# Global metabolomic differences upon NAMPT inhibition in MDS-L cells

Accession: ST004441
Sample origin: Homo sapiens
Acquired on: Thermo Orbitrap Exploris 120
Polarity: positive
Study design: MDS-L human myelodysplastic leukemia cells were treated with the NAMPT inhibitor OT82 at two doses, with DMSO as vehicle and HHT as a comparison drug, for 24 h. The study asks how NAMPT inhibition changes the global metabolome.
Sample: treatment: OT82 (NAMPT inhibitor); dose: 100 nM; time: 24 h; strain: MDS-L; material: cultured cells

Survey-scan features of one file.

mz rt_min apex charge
277.860 4.04 7.5e4 -
87.504 4.04 5.9e4 -
113.029 4.04 2.3e5 -
131.035 4.04 1.8e5 -
326.920 4.04 1.6e5 -
369.460 4.04 1.5e5 -
94.003 4.04 6.2e4 -
98.016 4.05 3.5e5 -
163.984 4.05 2.1e5 -
289.966 4.05 1.7e5 -
117.028 4.05 1.7e5 -
132.978 4.05 1.6e5 -
69.495 4.05 1.2e5 -
358.454 4.05 7.5e4 -
177.004 4.05 4.7e4 -
246.862 4.05 1.3e5 -
336.942 4.05 1.3e5 -
710.221 4.05 1.2e5 -
102.533 4.05 1.0e5 -
302.916 4.05 1.0e5 -
115.979 4.05 9.1e4 -
130.979 4.05 8.7e4 -
69.994 4.06 9.6e4 -
110.004 4.06 9.1e4 -
98.498 4.06 7.0e4 -
503.158 4.06 6.3e4 -
193.930 4.06 3.2e5 -
100.014 4.06 3.0e5 -
157.974 4.06 2.9e5 -
121.966 4.06 1.9e5 -
77.001 4.06 1.9e5 -
197.001 4.06 1.4e5 -
163.491 4.06 1.1e5 -
160.964 4.06 7.8e4 -
117.982 4.06 5.3e4 -
371.446 4.06 1.0e5 -
355.451 4.06 9.3e4 -
92.014 4.06 9.2e4 -
303.904 4.06 8.6e4 -
264.873 4.06 8.2e4 -
200.996 4.07 5.0e5 -
321.987 4.07 3.6e5 -
120.025 4.07 1.2e5 -
271.227 4.07 4.7e4 -
99.516 4.07 2.8e5 -
125.536 4.07 2.1e5 -
113.029 4.07 1.6e5 -
173.985 4.07 1.2e5 -
261.491 4.07 1.2e5 -
169.002 4.07 1.1e5 -
199.029 4.07 1.0e5 -
448.291 4.07 1.0e5 -
187.126 4.07 7.7e4 -
153.998 4.07 7.4e4 -
98.537 4.07 5.7e4 -
120.089 4.07 5.3e4 -
348.947 4.08 4.1e5 -
111.023 4.08 3.1e5 -
213.946 4.08 2.4e5 -
188.000 4.08 1.8e5 -
247.943 4.08 1.7e5 -
261.465 4.08 1.4e5 -
110.008 4.08 1.4e5 -
69.495 4.08 1.3e5 -
150.988 4.08 9.5e4 -
74.060 4.08 7.7e4 -
259.154 4.08 7.5e4 -
98.487 4.08 7.4e4 -
182.496 4.08 7.1e4 -
251.929 4.08 6.8e4 -
271.895 4.08 6.4e4 -
98.492 4.08 5.5e4 -
92.006 4.08 5.4e4 -
357.952 4.08 4.2e5 2
119.517 4.08 2.1e5 -
145.985 4.08 1.6e5 -
143.959 4.08 1.6e5 -
201.991 4.08 1.3e5 -
318.908 4.08 1.1e5 -
101.020 4.08 8.8e4 -
107.518 4.09 3.4e5 -
606.921 4.09 2.7e5 -
114.972 4.09 2.0e5 -
89.002 4.09 1.6e5 -
94.547 4.09 1.1e5 -
104.031 4.09 1.0e5 -
119.536 4.09 9.9e4 -
91.009 4.09 9.3e4 -
200.991 4.09 8.7e4 -
348.070 4.09 8.3e4 -
120.024 4.09 7.9e4 -
214.004 4.09 7.4e4 -
98.498 4.09 7.1e4 -
200.000 4.09 4.5e5 -
91.028 4.09 1.7e5 -
83.038 4.09 1.7e5 -
72.937 4.09 1.7e5 -
336.935 4.09 1.5e5 -
179.493 4.09 1.2e5 -
290.913 4.09 1.1e5 -
137.037 4.09 9.5e4 -
100.112 4.09 8.2e4 -
147.970 4.10 4.7e5 -
117.028 4.10 2.5e5 -
351.437 4.10 2.2e5 -
300.921 4.10 1.5e5 -
154.979 4.10 1.4e5 -
278.291 4.10 1.1e5 -
80.037 4.10 4.8e4 -
270.619 4.10 1.3e5 -
187.960 4.10 1.1e5 -
96.011 4.10 9.7e4 -
114.055 4.10 6.0e4 -
189.980 4.10 5.1e4 -
100.014 4.10 2.9e5 -
113.029 4.10 1.3e5 -
106.520 4.10 1.1e5 -
172.991 4.10 9.8e4 -
239.889 4.10 9.2e4 -
578.926 4.10 8.1e4 -
117.538 4.10 7.6e4 -
277.905 4.10 6.4e4 -
194.118 4.10 5.3e4 -
179.991 4.10 5.3e4 -
119.029 4.11 5.0e5 -
78.500 4.11 1.7e5 -
197.992 4.11 1.6e5 -
124.978 4.11 1.1e5 -
145.990 4.11 9.4e4 -
98.487 4.11 8.4e4 -
130.979 4.11 8.4e4 -
176.949 4.11 5.9e4 -
143.034 4.11 5.2e4 -
169.977 4.11 1.5e5 -
190.004 4.11 1.0e5 -
328.434 4.11 9.2e4 -
98.501 4.11 8.9e4 -
322.489 4.11 8.5e4 -
145.954 4.11 7.7e4 -
349.449 4.11 7.3e4 -
154.475 4.11 6.9e4 -
107.521 4.11 6.7e4 -
92.522 4.11 5.9e4 -
607.924 4.11 5.0e4 -
168.484 4.12 1.4e5 -
120.526 4.12 1.2e5 -
104.542 4.12 1.1e5 -
200.991 4.12 1.0e5 -
359.938 4.12 9.8e4 -
82.022 4.12 8.7e4 -
318.792 4.12 8.6e4 -
110.037 4.12 6.7e4 -
106.022 4.12 6.0e4 -
503.157 4.12 5.6e4 -
331.916 4.12 5.2e4 -
203.081 4.12 2.4e5 -
113.029 4.12 2.1e5 -
371.950 4.12 1.8e5 -
72.937 4.12 1.7e5 -
89.003 4.12 1.2e5 -
289.889 4.12 1.1e5 -
226.954 4.12 9.8e4 -
165.994 4.12 9.0e4 -
102.553 4.12 8.7e4 -
137.483 4.12 7.8e4 -
147.984 4.12 6.8e4 -
285.894 4.13 3.6e5 -
133.975 4.13 1.8e5 -
177.981 4.13 9.5e4 -
169.002 4.13 8.6e4 -
87.505 4.13 8.1e4 -
143.963 4.13 7.7e4 -
96.011 4.13 7.4e4 -
160.965 4.13 5.6e4 -
181.996 4.13 3.1e5 -
456.168 4.13 1.5e5 -
109.516 4.13 1.1e5 -
294.863 4.13 9.9e4 -
69.994 4.13 9.6e4 -
363.790 4.13 8.4e4 -
387.814 4.13 6.2e4 -
288.893 4.14 1.3e5 -
78.500 4.14 1.0e5 -
100.513 4.14 7.3e4 -
104.522 4.14 7.2e4 -
175.480 4.14 5.6e4 -
141.995 4.14 3.1e5 -
156.976 4.14 2.1e5 -
337.439 4.14 7.6e4 -
135.970 4.14 6.5e4 -
145.468 4.14 5.3e4 -
299.913 4.15 2.9e5 -
119.528 4.15 1.8e5 -
350.933 4.15 1.6e5 -
329.919 4.15 1.4e5 -
173.989 4.15 8.9e4 -
98.526 4.15 7.0e4 -
163.965 4.15 5.7e4 -
201.976 4.15 4.8e4 -
113.029 4.15 2.1e5 -
97.969 4.15 1.7e5 -
357.448 4.15 1.6e5 -
168.999 4.15 1.6e5 -
72.937 4.15 1.3e5 -
131.035 4.15 1.2e5 -
173.001 4.15 1.0e5 -
336.803 4.15 9.3e4 -
130.979 4.15 7.0e4 -
173.978 4.15 6.3e4 -
364.798 4.15 5.9e4 -
481.725 4.15 5.1e4 -
111.985 4.15 5.0e4 -
366.454 4.15 5.0e4 -
258.886 4.15 1.2e5 -
128.951 4.15 1.1e5 -
170.488 4.15 1.1e5 -
172.996 4.15 1.1e5 -
87.506 4.15 9.3e4 -
173.985 4.15 9.1e4 -
119.523 4.15 8.9e4 -
101.020 4.15 8.5e4 -
710.078 4.15 8.3e4 -
163.491 4.15 5.9e4 -
98.487 4.15 5.3e4 -
118.942 4.15 4.5e4 -
211.941 4.16 1.6e5 -
119.517 4.16 1.1e5 -
200.991 4.16 1.0e5 -
302.896 4.16 9.1e4 -
89.002 4.16 5.2e4 -
464.723 4.16 5.1e4 -
161.483 4.16 3.9e4 -
227.983 4.16 2.0e5 -
217.998 4.16 1.6e5 -
133.975 4.16 1.4e5 -
102.092 4.16 9.4e4 -
318.908 4.16 8.0e4 -
225.987 4.16 4.8e4 -
404.817 4.17 1.4e5 -
269.211 4.17 6.9e4 -
92.006 4.17 6.6e4 -
100.014 4.17 3.1e5 -
91.028 4.17 1.9e5 -
111.530 4.17 1.5e5 -
356.955 4.17 9.1e4 -
201.984 4.17 6.9e4 -
150.988 4.17 6.6e4 -
124.978 4.17 5.9e4 -
170.081 4.17 4.1e4 -
275.889 4.18 9.6e4 -
115.522 4.18 4.3e4 -
133.974 4.18 1.4e5 -
172.996 4.18 1.1e5 -
149.956 4.18 1.1e5 -
233.470 4.18 8.1e4 -
278.291 4.18 7.2e4 -
285.400 4.18 4.7e4 -
169.998 4.19 1.6e5 -
146.973 4.19 8.6e4 -
273.949 4.19 7.0e4 -
391.284 4.19 6.4e4 -
201.973 4.19 5.7e4 -
193.504 4.19 4.9e4 -
179.493 4.19 4.8e4 -
96.011 4.19 6.1e4 -
92.014 4.19 5.3e4 -
108.962 4.19 4.7e4 -
272.914 4.19 4.6e4 -
117.982 4.19 4.4e4 -
100.112 4.19 8.4e4 -
113.518 4.19 8.4e4 -
295.871 4.19 7.5e4 -
306.892 4.19 7.4e4 -
137.964 4.19 7.0e4 -
190.988 4.19 5.8e4 -
114.092 4.19 4.6e4 -
163.965 4.20 5.7e4 -
94.547 4.20 4.6e4 -
102.553 4.20 4.4e4 -
288.891 4.20 6.6e4 -
149.988 4.21 2.9e5 -
109.524 4.21 2.5e5 -
104.522 4.21 6.7e4 -
123.055 4.21 5.6e4 -
179.991 4.21 5.0e4 -
114.972 4.21 3.9e5 -
112.520 4.21 3.2e5 -
116.962 4.21 1.2e5 -
117.028 4.21 8.0e4 -
177.974 4.21 5.0e4 -
107.522 4.22 8.1e4 -
274.901 4.22 7.7e4 -
77.500 4.22 5.6e4 -
133.927 4.22 5.4e4 -
251.929 4.22 4.5e4 -
98.499 4.22 4.1e4 -
69.070 4.22 4.0e4 -
173.960 4.22 3.9e4 -
150.988 4.22 3.7e4 -
83.039 4.22 8.5e4 -
166.004 4.22 7.3e4 -
71.029 4.22 5.3e4 -
136.462 4.22 4.1e4 -
348.071 4.22 3.9e4 -
175.977 4.23 8.8e4 -
130.979 4.23 7.3e4 -
172.991 4.23 7.3e4 -
337.439 4.23 6.5e4 -
358.454 4.23 6.1e4 -
302.916 4.23 4.9e4 -
91.505 4.23 3.4e5 -
128.971 4.23 7.2e4 -
139.018 4.23 5.3e4 -
297.242 4.23 5.1e4 -
90.948 4.23 4.6e4 -
138.991 4.23 4.3e4 -
88.023 4.23 4.0e4 -
205.017 4.23 3.8e4 -
305.895 4.23 3.4e4 -
101.012 4.24 1.3e5 -
98.501 4.24 4.4e4 -
189.980 4.24 4.2e4 -
74.032 4.24 4.2e4 -
133.975 4.24 1.3e5 -
135.970 4.24 6.1e4 -
137.483 4.24 5.7e4 -
119.517 4.24 5.3e4 -
104.071 4.24 4.0e4 -
155.987 4.24 1.0e5 -
78.999 4.25 9.8e4 -
98.524 4.25 7.0e4 -
120.026 4.25 4.5e4 -
159.113 4.25 4.2e4 -
248.901 4.25 4.0e4 -
356.955 4.25 3.9e4 -
139.003 4.25 3.6e4 -
143.959 4.25 1.1e5 -
185.081 4.25 7.9e4 -
188.458 4.25 6.6e4 -
301.976 4.25 6.5e4 -
128.019 4.25 5.6e4 -
134.973 4.25 5.2e4 -
326.937 4.25 3.6e4 -
238.462 4.25 3.3e4 -
155.987 4.26 7.2e4 -
189.008 4.26 6.2e4 -
119.029 4.26 2.3e5 -
96.011 4.26 5.8e4 -
204.089 4.26 5.1e4 -
209.013 4.26 4.7e4 -
331.916 4.26 4.5e4 -
371.446 4.26 3.6e4 -
91.505 4.27 3.4e5 -
91.009 4.27 1.1e5 -
328.434 4.27 6.5e4 -
112.022 4.27 5.5e4 -
201.008 4.27 5.2e4 -
86.506 4.27 5.0e4 -
160.965 4.27 5.0e4 -
184.001 4.27 4.4e4 -
169.086 4.27 4.0e4 -
172.097 4.27 3.9e4 -
348.070 4.27 3.3e4 -
281.876 4.27 3.3e4 -
108.962 4.27 3.1e4 -
112.520 4.27 2.3e5 -
78.500 4.27 7.6e4 -
179.493 4.27 6.1e4 -
163.133 4.27 5.2e4 -
142.978 4.27 5.1e4 -
135.945 4.27 4.1e4 -
302.916 4.27 3.2e4 -
113.029 4.28 1.4e5 -
94.547 4.28 8.0e4 -
114.526 4.28 6.3e4 -
189.980 4.28 3.2e4 -
77.001 4.28 7.5e4 -
145.990 4.28 5.7e4 -
176.950 4.28 4.3e4 -
100.014 4.28 2.2e5 -
101.012 4.28 1.1e5 -
177.980 4.28 7.4e4 -
72.937 4.28 7.1e4 -
195.102 4.28 5.5e4 -
89.011 4.29 1.1e5 -
104.030 4.29 4.6e4 -
145.986 4.29 4.5e4 -
118.029 4.29 4.4e4 -
179.991 4.29 3.7e4 -
280.961 4.29 3.3e4 -
203.085 4.29 2.4e5 -
91.009 4.29 7.7e4 -
87.506 4.29 4.6e4 -
213.983 4.29 4.2e4 -
98.487 4.29 3.6e4 -
519.139 4.29 3.0e4 -
149.988 4.30 2.1e5 -
289.966 4.30 1.5e5 -
163.940 4.30 4.5e4 -
105.520 4.30 4.2e5 -
